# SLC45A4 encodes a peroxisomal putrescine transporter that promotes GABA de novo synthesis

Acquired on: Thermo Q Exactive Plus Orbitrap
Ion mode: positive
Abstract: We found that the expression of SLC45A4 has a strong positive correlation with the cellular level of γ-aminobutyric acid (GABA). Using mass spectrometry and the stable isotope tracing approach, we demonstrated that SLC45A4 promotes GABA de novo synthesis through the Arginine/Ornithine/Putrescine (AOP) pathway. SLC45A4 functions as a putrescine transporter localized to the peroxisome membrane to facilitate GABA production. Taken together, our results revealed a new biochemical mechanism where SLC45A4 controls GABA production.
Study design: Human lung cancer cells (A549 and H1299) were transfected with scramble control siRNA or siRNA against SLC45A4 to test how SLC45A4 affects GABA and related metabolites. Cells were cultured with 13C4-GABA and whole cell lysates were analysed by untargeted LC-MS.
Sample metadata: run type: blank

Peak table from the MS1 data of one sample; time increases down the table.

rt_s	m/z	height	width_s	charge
436	417.376	2.4e4	21	-
437	251.046	3.2e4	85	-
437	173.128	2.9e4	117	-
437	85.042	2.3e4	16	-
437	91.054	2.4e4	4	-
437	350.217	3.0e4	29	-
437	309.282	2.6e4	38	-
438	214.179	2.7e4	73	-
438	174.112	2.6e4	40	-
438	267.195	2.5e4	34	-
438	227.211	2.5e4	42	-
438	123.117	2.1e4	3	-
438	229.198	3.9e4	81	-
438	248.185	2.7e4	35	-
438	276.196	2.5e4	10	-
438	324.237	2.2e4	5	-
438	179.118	2.2e4	13	-
438	408.285	3.2e4	82	-
438	200.164	2.5e4	18	-
438	274.273	2.4e4	25	-
438	95.086	2.2e4	7	-
439	185.117	2.8e4	65	-
439	91.054	2.7e4	7	-
439	97.065	2.3e4	16	-
439	152.070	2.7e4	62	-
439	264.180	2.3e4	22	-
440	355.259	3.0e4	27	-
440	246.170	2.9e4	38	-
440	249.001	2.5e4	15	-
440	98.097	2.1e4	8	-
440	182.138	2.1e4	3	-
440	198.112	2.6e4	37	-
440	212.128	2.4e4	5	-
440	324.201	2.4e4	3	-
440	222.148	2.3e4	11	-
441	187.108	2.4e4	26	-
441	262.164	5.0e4	86	-
441	234.169	3.4e4	34	-
441	310.201	3.0e4	82	-
441	330.263	3.0e4	55	-
441	560.191	2.6e4	32	-
442	186.148	2.6e4	70	-
442	184.097	2.5e4	33	-
442	230.139	2.1e4	3	-
442	165.091	3.1e4	92	-
443	380.253	2.7e4	84	-
443	185.080	2.7e4	48	-
443	132.077	2.7e4	19	-
443	286.201	2.4e4	58	-
443	192.102	2.4e4	7	-
443	194.153	2.1e4	3	-
443	117.087	2.1e4	7	-
443	323.189	3.1e4	69	-
443	180.102	2.9e4	93	-
443	155.106	2.8e4	110	-
443	396.882	2.2e4	3	-
443	165.102	2.1e4	3	-
444	186.185	2.5e4	16	-
444	149.013	2.4e4	7	-
444	155.118	2.7e4	67	-
446	247.153	2.2e4	33	-
446	358.200	2.7e4	86	-
447	352.305	3.4e4	580	-
447	279.969	3.2e4	77	-
448	322.258	2.5e4	43	-
448	137.025	2.1e4	5	-
448	210.149	2.6e4	56	-
448	123.085	2.5e4	29	-
448	149.013	2.5e4	9	-
448	185.046	2.3e4	8	-
448	181.982	2.2e4	5	-
448	141.998	2.1e4	3	-
448	142.122	2.7e4	129	-
448	266.196	2.7e4	94	-
449	240.998	2.2e4	10	-
450	266.174	3.1e4	91	-
450	331.001	2.8e4	91	-
450	270.279	2.6e4	73	-
450	109.101	2.3e4	52	-
450	95.061	2.2e4	13	-
450	150.063	2.1e4	12	-
450	91.054	3.0e4	3	-
450	384.325	2.1e4	5	-
450	316.125	2.3e4	7	-
450	263.941	2.1e4	12	-
451	85.042	2.6e4	43	-
451	227.183	2.2e4	5	-
452	107.967	4.9e4	64	-
452	98.097	2.2e4	10	-
452	103.087	2.1e4	7	-
453	167.118	2.3e4	28	-
453	120.102	2.6e4	22	-
453	154.122	2.3e4	3	-
453	127.123	2.2e4	4	-
455	249.001	2.2e4	21	-
455	214.953	2.2e4	3	-
455	162.091	2.1e4	5	-
456	186.185	2.1e4	23	-
457	75.100	2.4e4	14	-
458	180.159	2.6e4	98	-
458	230.175	2.2e4	19	-
458	161.096	2.8e4	86	-
459	255.100	4.5e4	8	-
459	130.123	2.2e4	20	-
460	152.128	2.4e4	65	-
461	264.180	2.3e4	3	-
461	144.102	2.7e4	59	-
461	187.108	2.1e4	16	-
462	388.253	2.2e4	7	-
463	173.078	2.1e4	3	-
464	154.122	2.1e4	4	-
465	91.054	2.4e4	9	-
465	422.289	2.5e4	31	-
465	227.183	2.1e4	5	-
465	229.068	2.1e4	29	-
466	184.097	2.2e4	10	-
466	222.148	2.1e4	6	-
466	141.138	2.3e4	29	-
466	137.025	2.1e4	18	-
466	289.292	2.4e4	8	-
466	125.025	2.3e4	13	-
466	91.054	2.1e4	5	-
467	95.086	2.6e4	33	-
468	141.091	2.2e4	3	-
468	264.976	2.1e4	8	-
468	302.243	2.1e4	10	-
469	198.112	2.2e4	10	-
470	97.076	3.1e4	452	-
470	103.087	2.1e4	5	-
471	388.253	2.3e4	6	-
471	298.986	2.6e4	6	-
471	274.273	2.3e4	10	-
471	141.091	2.3e4	4	-
472	91.054	2.1e4	6	-
472	342.238	3.1e4	91	-
472	146.092	2.5e4	24	-
472	115.118	2.3e4	10	-
473	130.050	2.5e4	14	-
473	367.237	2.6e4	87	-
473	437.908	2.3e4	10	-
474	149.013	2.3e4	37	-
474	246.170	2.2e4	7	-
474	203.995	2.1e4	5	-
475	210.157	3.4e4	72	-
475	202.144	2.5e4	40	-
475	267.195	2.3e4	18	-
476	224.128	4.0e4	281	-
476	286.143	2.4e4	10	-
477	162.091	2.4e4	3	-
481	227.211	2.1e4	11	-
482	203.995	2.3e4	6	-
482	184.144	2.1e4	17	-
484	225.997	2.4e4	26	-
484	209.138	2.4e4	5	-
484	177.148	2.3e4	52	-
484	267.195	2.2e4	8	-
485	296.170	2.2e4	31	-
485	244.263	2.7e4	36	-
486	296.206	2.8e4	75	-
486	324.237	2.2e4	21	-
486	118.069	2.1e4	4	-
486	184.097	2.1e4	6	-
486	91.054	2.5e4	5	-
487	193.002	3.4e4	93	-
487	445.382	3.6e4	110	-
488	185.080	2.4e4	21	-
488	227.069	2.1e4	2	-
489	198.112	2.3e4	17	-
489	307.247	2.2e4	32	-
489	185.046	2.2e4	3	-
490	198.148	2.3e4	37	-
490	218.154	2.3e4	12	-
490	91.054	2.1e4	3	-
490	127.123	2.1e4	11	-
490	95.061	2.5e4	23	-
490	84.064	2.2e4	49	-
490	138.055	2.1e4	4	-
491	237.169	2.9e4	87	-
491	184.145	2.5e4	20	-
491	227.211	2.1e4	8	-
491	130.123	2.1e4	26	-
491	286.248	3.8e4	108	-
491	85.042	2.4e4	2	-
491	243.083	2.3e4	9	-
492	274.273	2.2e4	24	-
492	324.201	2.1e4	18	-
492	185.117	2.2e4	20	-
493	91.054	2.1e4	6	-
494	210.149	2.6e4	5	-
494	304.284	3.2e4	90	-
494	187.108	2.4e4	4	-
494	141.091	2.2e4	20	-
495	249.206	2.7e4	75	-
495	91.054	2.3e4	3	-
495	267.195	2.1e4	4	-
495	198.112	2.1e4	3	-
495	137.025	2.1e4	17	-
496	322.258	2.1e4	11	-
496	200.034	4.4e4	64	-
496	197.960	3.5e4	145	-
